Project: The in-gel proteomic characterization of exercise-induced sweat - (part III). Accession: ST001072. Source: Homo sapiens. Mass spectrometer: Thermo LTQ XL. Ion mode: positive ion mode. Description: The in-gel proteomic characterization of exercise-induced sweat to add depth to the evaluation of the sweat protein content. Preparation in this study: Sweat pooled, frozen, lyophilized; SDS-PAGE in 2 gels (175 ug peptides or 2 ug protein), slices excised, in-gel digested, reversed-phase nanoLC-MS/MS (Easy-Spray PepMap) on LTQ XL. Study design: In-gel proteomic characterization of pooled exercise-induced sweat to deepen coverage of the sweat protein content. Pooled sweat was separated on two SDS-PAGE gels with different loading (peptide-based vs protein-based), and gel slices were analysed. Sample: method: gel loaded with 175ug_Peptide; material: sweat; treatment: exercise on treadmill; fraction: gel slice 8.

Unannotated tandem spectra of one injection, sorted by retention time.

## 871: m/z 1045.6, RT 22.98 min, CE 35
1027.7:100 1028.7:41 1015.7:32 1001.7:31 758.5:19 1027.0:12 997.6:12 1009.5:11 741.5:10 845.4:9 1010.6:8 983.5:8 521.3:7 827.5:6 698.4:5 828.6:4 1015.0:4 1011.6:4 573.3:4 590.3:4 985.6:3 503.2:3 634.4:3 539.4:3 749.4:3 652.1:3 489.3:3 992.7:3

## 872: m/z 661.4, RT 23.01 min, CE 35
643.5:100 644.4:49 642.6:38 617.3:31 625.2:20 547.1:16 626.4:14 359.3:11 627.4:11 582.4:9 472.3:8 651.9:8 525.0:7 641.2:7 469.3:6 615.5:5 645.7:5 546.2:5 268.2:5 631.1:5 430.2:5 640.5:5 342.3:5 599.2:4 489.3:4 623.2:4 651.1:4 566.9:4

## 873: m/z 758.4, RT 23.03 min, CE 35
740.5:100 513.4:78 741.4:73 739.7:54 714.4:35 748.8:30 644.0:26 514.4:25 698.6:15 722.6:15 721.7:14 723.6:13 480.2:11 680.3:11 684.1:11 566.1:11 705.5:10 567.4:9 549.3:9 663.6:8 645.1:8 359.2:8 694.4:8 693.3:8 728.6:7 590.4:7 696.4:7 434.1:7

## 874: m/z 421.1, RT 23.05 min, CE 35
210.1:100 404.0:35 403.0:34 402.2:8 377.1:6 412.6:5 326.9:4 384.9:3 378.2:3 393.2:3 349.2:3 392.2:3 375.2:2 178.1:2 307.1:2 330.1:2 420.8:2 386.1:2 376.1:2 249.2:2

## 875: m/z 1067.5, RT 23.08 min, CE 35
911.5:100 1049.6:58 1023.6:45 1048.6:21 1037.6:16 893.5:14 867.5:14 1007.7:12 1005.6:9 1031.6:7 1050.6:6 824.5:6 1019.6:4 993.5:4 823.4:4 881.4:3 1009.9:3 1006.5:3 1034.1:2 965.4:2 1030.9:2 849.3:2 806.5:2 952.8:2

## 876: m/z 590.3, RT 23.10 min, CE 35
572.2:100 573.2:68 546.3:60 571.4:30 553.8:21 555.1:18 581.0:16 476.0:15 495.8:11 556.3:11 359.1:11 342.1:9 529.4:9 570.0:8 559.7:7 547.0:7 496.9:7 581.9:6 567.7:6 492.1:6 545.0:6 475.3:6 560.4:5 340.9:5 513.7:5 551.9:5 575.1:4 576.0:4

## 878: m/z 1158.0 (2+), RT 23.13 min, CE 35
1019.2:100 1510.8:32 1511.7:18 1010.6:9 1010.0:8 1098.7:7 805.3:6 1510.1:6 906.2:6 1668.8:5 1581.7:5 756.1:3 787.3:3 1140.5:2 1099.7:2 1493.7:2 1001.3:2 1492.7:2 1669.9:2 835.0:2 946.2:2

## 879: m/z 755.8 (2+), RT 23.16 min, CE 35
1098.5:100 737.7:68 682.9:55 738.7:42 1099.6:35 396.1:35 1236.6:32 936.4:26 1007.4:24 504.3:23 575.3:23 747.2:22 1165.5:21 807.4:20 670.2:19 683.5:19 674.0:18 679.1:18 413.2:17 707.6:17 704.4:17 627.3:16 841.4:16 691.8:16 618.7:15 1237.6:14 583.5:13 1094.5:13

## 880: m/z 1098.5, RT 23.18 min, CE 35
952.4:100 824.4:79 1080.5:69 753.4:47 841.5:33 735.3:27 595.4:22 806.4:22 970.5:22 1081.5:19 934.4:17 1079.4:15 682.4:14 575.2:13 704.4:11 664.4:9 1007.7:9 823.4:9 1062.6:7 695.5:7 504.4:7 1054.4:7 567.3:6 989.4:6 524.1:6 953.4:6 935.6:6 920.4:5

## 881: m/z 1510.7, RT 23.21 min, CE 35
1492.7:100 1364.5:80 1382.6:65 1236.7:48 1165.5:45 1474.7:41 936.3:37 1098.7:29 1493.7:26 1007.4:24 1356.7:18 1147.5:16 1236.1:16 807.5:15 1492.0:14 1094.5:14 1346.6:14 1419.6:14 1218.5:13 1338.4:10 1098.0:9 1475.7:9 1321.4:9 952.3:9 1413.7:8 841.1:8 824.5:8 1365.6:7

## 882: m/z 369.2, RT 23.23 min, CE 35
341.1:100 351.0:93 298.1:84 227.1:40 201.0:40 350.0:28 300.2:17 169.2:16 280.1:15 352.1:13 272.1:7 324.9:6 282.1:6 211.0:6 167.0:6 199.1:6 252.1:6 281.0:5 332.9:5 299.3:5 323.1:5 278.0:4 240.1:4 268.1:4 182.9:4 274.9:4 168.5:4 155.3:4

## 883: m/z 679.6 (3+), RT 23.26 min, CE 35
756.1:100 906.1:58 835.1:32 870.7:17 791.6:15 660.9:13 661.7:10 549.8:8 509.2:8 662.4:6 298.2:6 438.1:6 1098.5:5 642.7:5 970.4:4 227.0:4 565.0:4 670.5:4 527.1:4 635.5:3 896.9:3 897.6:3 667.8:3 971.0:3 834.0:3 550.5:3 669.3:3 841.5:3

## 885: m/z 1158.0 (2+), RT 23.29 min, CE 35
1019.3:100 1510.6:42 1511.7:22 1098.5:10 1010.1:10 1010.7:8 1018.5:8 805.3:8 1140.5:5 1581.8:5 1668.7:5 906.0:4 1493.7:4 787.3:3 756.0:3 1099.5:3 1085.3:3 1001.4:3 1492.7:3 1740.7:3 870.3:2 1269.5:2 806.4:2 1669.9:2 906.7:2 1582.8:2

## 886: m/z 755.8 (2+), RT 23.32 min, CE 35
1098.5:100 683.1:69 738.6:53 737.9:46 737.1:44 1099.6:43 396.2:43 1236.6:42 618.9:27 1007.5:27 549.9:25 575.4:24 704.4:23 936.5:23 807.4:22 1165.5:21 841.5:21 678.8:20 413.3:19 574.4:19 746.9:19 692.1:19 707.5:19 627.5:19 673.8:18 640.9:17 504.3:16 610.0:16

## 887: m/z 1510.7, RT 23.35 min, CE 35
1492.6:100 1364.6:67 1382.6:61 1236.6:42 1474.7:38 1165.4:38 1098.5:35 1493.7:30 1007.4:29 936.4:28 1218.6:16 1356.8:14 1147.5:14 1236.0:12 1094.4:12 1338.6:11 807.4:10 1076.5:9 1346.6:9 1419.7:8 1321.7:8 841.3:8 1347.6:7 1475.8:7 1080.6:6 824.4:5 1129.5:5 806.7:5

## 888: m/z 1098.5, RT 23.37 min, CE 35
824.3:100 952.4:98 1080.5:81 753.4:49 1081.5:28 841.5:28 735.3:25 934.4:25 970.5:21 595.3:20 682.3:17 806.4:17 664.3:15 575.4:14 1079.5:14 1054.6:14 1068.5:11 1024.4:10 524.4:9 704.4:9 1062.9:9 935.5:9 504.3:8 1061.8:8 989.3:7 1007.6:7 695.3:7 1036.4:7

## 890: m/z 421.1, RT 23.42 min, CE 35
210.0:100 404.0:32 403.1:30 402.2:9 377.1:6 376.4:3 326.8:2 378.1:2 290.0:2

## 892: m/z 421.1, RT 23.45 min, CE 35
210.1:100 404.0:35 403.1:32 402.3:11 377.0:8 178.0:3 326.8:2 384.9:2

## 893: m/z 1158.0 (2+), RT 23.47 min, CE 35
1019.2:100 1510.6:36 1511.7:16 1010.2:15 1098.6:9 1581.7:7 805.3:6 1668.7:5 1139.8:5 1140.7:4 906.0:4 835.3:3 1001.2:3 1493.8:3 787.3:3 1020.1:3 1492.8:3 1085.4:3 1669.8:3 1582.7:2 756.0:2 1740.0:2 1099.7:2 1269.5:2 734.3:2

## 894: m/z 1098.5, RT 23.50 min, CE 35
952.4:100 1080.5:85 824.5:58 753.3:38 841.5:26 735.3:25 1081.7:24 806.3:22 970.3:20 575.5:18 595.2:17 934.5:16 682.4:15 1079.5:13 664.4:13 823.8:13 1054.5:10 989.4:10 1007.6:10 504.4:10 1024.5:10 524.3:9 1053.7:9 704.4:9 994.6:8 567.2:8 953.4:8 1062.3:7

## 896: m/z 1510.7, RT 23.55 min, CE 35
1492.6:100 1364.5:68 1382.7:63 1165.6:40 1236.8:39 1098.5:38 1474.6:32 1493.7:25 1007.4:22 936.4:20 1236.1:15 1147.6:13 807.3:11 1356.6:11 952.5:9 1094.4:9 841.5:8 1080.5:8 1475.7:8 1076.4:7 1363.7:7 1338.6:6 893.5:5 1218.5:5 1347.4:5 524.2:5 1476.6:5 1321.4:5

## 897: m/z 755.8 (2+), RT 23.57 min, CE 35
737.7:100 1098.6:96 738.6:69 683.1:67 1099.6:46 747.1:41 1236.4:40 396.2:33 641.0:32 413.2:30 736.6:28 679.1:27 619.0:23 1007.4:23 642.0:23 575.4:23 1237.5:21 735.4:21 841.4:20 674.0:20 627.6:20 936.5:19 550.2:18 1165.6:18 807.5:18 691.6:17 719.0:16 745.8:16

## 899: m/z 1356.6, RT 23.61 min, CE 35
1338.6:100 1339.6:48 1265.5:37 1077.5:35 748.3:31 1113.3:27 999.3:24 1092.6:22 1078.4:22 1337.9:20 1095.4:19 1096.5:19 473.4:19 1312.4:18 1321.7:17 1021.4:16 1210.5:15 981.5:12 1076.5:11 884.4:9 1004.6:9 861.4:9 1320.6:9 1247.6:8 588.2:8 735.5:7 549.1:7 1082.7:7

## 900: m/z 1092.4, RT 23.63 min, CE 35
1074.5:100 1075.5:98 832.3:73 473.2:60 1001.5:60 861.4:51 1073.6:50 748.4:39 358.3:36 849.1:33 1057.4:32 735.3:27 1047.5:26 831.4:26 717.3:24 505.3:22 341.1:20 588.3:19 618.3:19 731.3:19 689.2:18 983.5:17 977.7:17 814.4:17 1055.7:17 1056.5:17 804.1:16 456.3:16

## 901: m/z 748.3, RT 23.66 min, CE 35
731.4:100 473.2:94 730.3:70 505.1:40 358.1:27 633.8:22 713.3:18 729.6:17 456.2:15 702.0:15 487.1:14 244.1:13 341.2:13 391.1:11 657.2:11 460.3:11 738.8:10 727.6:9 711.8:9 477.1:8 683.7:8 585.4:8 712.5:8 703.8:8 717.0:8 728.9:8 669.5:7 725.9:7

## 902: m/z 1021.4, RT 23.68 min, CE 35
1004.5:100 1003.7:34 1002.7:11 906.6:7 930.6:6 473.2:5 778.1:4 949.4:4 986.5:4 358.3:4 984.8:4 761.2:3 987.4:3 588.4:3 646.3:3 748.5:2 760.2:2 434.2:2 985.8:2

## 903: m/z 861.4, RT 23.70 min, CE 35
843.5:100 473.3:87 746.9:72 618.2:69 844.4:63 601.3:57 825.1:46 842.9:46 842.3:43 826.3:37 358.2:37 770.3:30 588.4:25 600.4:23 840.9:18 573.2:17 583.0:17 724.8:15 529.3:14 505.2:14 555.0:14 341.2:13 822.6:13 824.4:12 814.7:12 748.5:12 325.9:11 752.5:11

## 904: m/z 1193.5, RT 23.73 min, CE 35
1175.5:100 1053.4:66 1149.6:57 1044.4:54 1176.6:44 1054.2:39 1174.2:39 1045.2:38 933.3:34 473.4:34 1004.6:32 1021.2:28 861.4:22 748.4:22 1035.6:22 1102.6:21 818.4:16 731.1:15 950.4:14 932.2:14 1078.9:13 549.2:13 915.4:13 358.1:12 721.5:11 1165.7:10 1157.7:10 989.7:10

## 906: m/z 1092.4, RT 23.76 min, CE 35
1074.4:100 1075.6:79 832.3:68 861.4:50 1001.5:49 849.2:47 473.3:43 358.3:30 748.6:29 735.2:26 1057.5:23 1073.4:21 977.8:20 505.2:20 588.4:18 1055.6:18 504.3:16 664.3:15 831.2:15 689.1:14 1047.6:14 341.3:13 1061.6:12 1062.5:12 759.9:12 814.4:12 713.3:12 844.5:12

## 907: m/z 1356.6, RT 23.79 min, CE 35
1338.5:100 1339.6:42 1077.6:39 748.5:19 1337.7:19 473.4:19 1265.8:17 1113.5:15 999.4:15 1096.5:15 1092.6:14 1320.7:13 1210.5:12 1078.4:12 1021.6:12 1312.6:11 861.5:10 1247.8:9 981.2:9 1265.1:8 664.4:8 735.1:8 1095.4:7 1082.5:7 818.1:7 588.5:7 1076.5:7 963.6:6

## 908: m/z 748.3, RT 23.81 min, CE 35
731.2:100 730.1:91 473.2:64 505.3:45 633.9:28 358.2:27 711.8:26 713.3:21 702.1:16 341.3:14 729.3:12 487.2:12 657.3:11 456.3:11 244.2:10 727.7:10 738.7:10 391.2:9 585.1:9 670.6:8 715.9:8 611.9:8 703.2:7 683.8:7 726.0:7 477.1:7 460.1:7 728.5:7

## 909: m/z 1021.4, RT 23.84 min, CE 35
1004.5:100 1003.6:34 1002.5:13 930.5:8 748.3:8 358.1:6 985.0:6 986.3:6 778.2:5 906.4:5 473.2:4 987.5:3 731.4:3 978.6:3 875.2:3 761.3:3 993.7:2 670.2:2 600.1:2 990.9:2

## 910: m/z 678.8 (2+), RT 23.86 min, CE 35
660.9:100 1092.4:83 748.3:77 659.9:67 1021.5:56 861.4:56 546.9:45 564.0:34 669.7:33 657.7:26 642.1:23 588.3:20 565.0:20 659.0:19 473.3:18 643.0:18 640.2:18 661.8:17 591.6:15 1093.4:15 633.8:14 999.4:14 582.1:14 632.0:13 662.6:13 1113.4:13 542.9:13 597.6:12

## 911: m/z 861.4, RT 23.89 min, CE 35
843.5:100 746.8:100 842.6:88 473.2:61 844.5:55 601.1:54 618.2:53 826.2:49 770.3:39 825.0:36 588.5:30 358.3:30 842.0:30 840.8:26 341.3:21 828.6:19 504.1:19 814.6:19 458.3:18 822.9:18 816.7:17 573.3:15 747.7:15 529.1:14 729.2:14 715.4:14 583.4:13 724.9:13

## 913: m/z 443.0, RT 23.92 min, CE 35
266.0:100 426.0:37 200.0:34 264.9:28 425.1:17 323.0:16 336.0:12 232.1:8 424.1:7 156.0:5 234.1:4 178.1:4 410.1:3 267.0:2 384.1:2

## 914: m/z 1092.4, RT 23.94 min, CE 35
1074.1:100 1074.8:50 1075.6:41 473.4:35 1057.4:32 849.2:29 1001.6:29 832.3:28 748.3:27 505.3:22 1055.6:20 814.3:20 588.5:18 977.4:18 1047.6:18 1061.6:18 1073.1:17 735.3:17 861.5:16 1039.6:15 1056.4:13 723.4:13 760.2:12 341.3:12 1000.9:11 391.1:11 358.1:10 914.4:10

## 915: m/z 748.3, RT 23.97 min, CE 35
730.2:100 731.3:82 473.3:72 505.1:44 729.3:36 358.3:33 633.7:31 711.9:29 713.2:18 727.8:15 341.3:14 703.6:13 688.6:13 709.8:13 244.1:13 487.3:12 725.7:12 715.6:12 460.2:12 391.1:11 456.4:10 612.0:10 683.4:9 488.2:9 714.2:9 701.5:9 716.8:9 276.2:9

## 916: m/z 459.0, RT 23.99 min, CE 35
382.9:100 338.9:46 352.0:45 441.0:44 441.9:35 250.0:19 440.2:12 364.9:9 331.0:8 401.1:7 427.0:6 412.9:5 232.0:4 422.7:4 426.1:4 415.0:4 458.8:4 280.9:3 423.6:3 349.2:3 350.0:3 429.2:2 345.0:2 384.1:2 274.2:2 246.2:2 424.5:2 414.3:2

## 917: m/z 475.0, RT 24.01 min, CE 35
458.0:100 457.2:55 456.3:22 295.8:21 266.0:21 297.9:14 438.9:7 263.9:7 429.9:6 440.0:5 366.0:4 401.0:4 430.9:4 296.9:4 380.9:4 474.9:4 465.4:4 338.0:3 339.0:3 265.3:3 443.0:3 455.0:3 359.2:3 398.8:3 403.2:3 429.1:3 438.1:3 446.3:3

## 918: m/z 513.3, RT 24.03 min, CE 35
496.2:100 495.1:81 339.0:37 453.2:23 268.0:23 311.3:23 175.1:22 479.2:19 494.2:16 476.9:13 478.2:10 493.0:9 399.0:9 481.0:9 356.1:9 418.9:7 255.3:7 468.6:6 467.1:6 503.7:6 416.2:5 422.1:5 400.0:5 395.0:5 469.3:5 504.5:5 381.2:4 435.5:4

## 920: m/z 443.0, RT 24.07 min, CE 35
266.0:100 426.1:41 200.0:33 265.0:26 425.1:17 323.0:14 336.0:12 232.1:9 424.1:7 156.0:5 410.0:4 234.0:3 178.2:3 334.0:3 384.1:2

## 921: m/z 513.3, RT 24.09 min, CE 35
496.2:100 495.2:77 339.1:28 453.4:22 268.2:22 494.3:21 175.1:21 311.1:20 479.3:16 478.4:11 418.8:9 480.9:9 469.1:9 477.1:9 356.3:8 395.0:7 399.1:7 503.7:6 466.9:6 468.2:6 381.3:6 476.4:6 493.1:6 416.3:6 475.0:5 326.3:5 359.3:5 482.3:5

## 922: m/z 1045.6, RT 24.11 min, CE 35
1027.6:100 1026.9:41 1028.6:38 1015.8:37 1001.6:35 758.6:19 997.6:17 930.6:13 1009.7:10 1010.6:10 845.5:10 521.1:9 741.4:9 1024.6:9 827.5:7 504.4:7 634.4:7 723.4:6 998.7:6 1017.6:6 908.9:6 1008.9:5 1015.0:5 992.7:5 573.4:5 652.4:5 489.4:5 983.8:4

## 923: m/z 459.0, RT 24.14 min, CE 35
382.9:100 339.1:40 442.0:34 441.0:32 352.0:30 250.0:14 440.2:10 426.9:7 338.4:6 331.1:6 423.0:6 365.1:5 426.1:5 401.1:4 364.4:4 458.9:4 415.0:3 350.1:3 438.9:3 345.0:2 414.3:2

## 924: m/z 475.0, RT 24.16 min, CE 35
458.0:100 457.1:49 266.0:19 295.9:19 456.3:14 298.0:9 439.1:7 430.9:7 429.8:5 380.9:4 403.0:3 440.0:3 360.6:3 428.7:3 443.1:3 446.5:3 339.1:3 455.0:3 442.1:3 264.0:2 297.0:2 366.1:2 338.2:2

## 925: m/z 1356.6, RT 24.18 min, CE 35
1338.6:100 1339.5:36 1265.5:30 1337.5:25 1113.5:23 588.5:20 1092.5:20 1077.6:19 473.4:19 1078.4:19 999.4:18 1021.6:16 981.2:15 1060.2:15 1210.3:13 1320.7:12 1096.3:12 717.1:11 1082.4:11 849.6:10 1321.7:10 884.2:10 731.2:9 844.3:9 748.3:8 836.2:8 1076.6:8 1075.4:8

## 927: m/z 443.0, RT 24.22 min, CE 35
266.0:100 426.0:48 200.1:37 265.0:29 323.0:17 425.2:15 336.2:12 232.0:10 424.2:9 156.1:6 409.9:5 234.0:4 384.0:3 178.0:3 348.9:2 334.1:2

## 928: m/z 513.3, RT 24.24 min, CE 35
495.1:100 496.2:97 494.2:26 339.3:25 268.2:23 453.3:20 311.2:19 175.1:19 479.3:17 476.9:16 478.1:15 469.0:14 493.0:13 480.9:10 418.9:9 450.9:9 467.3:8 395.0:8 399.0:8 471.5:8 504.3:7 421.8:6 394.0:6 381.0:6 437.2:5 441.2:5 186.2:5 420.0:5

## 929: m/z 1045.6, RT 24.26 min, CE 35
1027.5:100 1015.7:41 1028.5:32 1001.6:27 758.5:14 930.7:9 521.1:8 1009.2:7 1010.7:7 741.5:7 828.5:7 997.6:6 985.6:5 854.4:5 634.3:5 954.0:5 1010.0:5 980.5:5 1024.9:5 391.2:5 827.4:5 983.6:4 999.6:4 845.5:4 963.3:4 998.6:4 1008.5:4 908.5:3

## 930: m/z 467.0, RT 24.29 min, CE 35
450.0:100 449.0:27 431.0:18 448.2:12 447.1:7 394.8:6 290.0:4 373.0:3 445.9:3 423.1:2 358.1:2

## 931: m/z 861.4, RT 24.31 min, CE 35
843.2:100 746.9:93 844.2:62 842.5:58 824.7:47 473.3:36 601.3:22 358.2:18 600.6:17 787.0:17 588.3:16 840.7:16 724.6:15 815.4:15 814.6:14 618.4:13 828.6:13 809.5:12 728.9:12 826.6:12 715.3:11 825.9:11 764.9:11 808.5:11 816.6:11 806.8:10 725.8:10 781.4:10
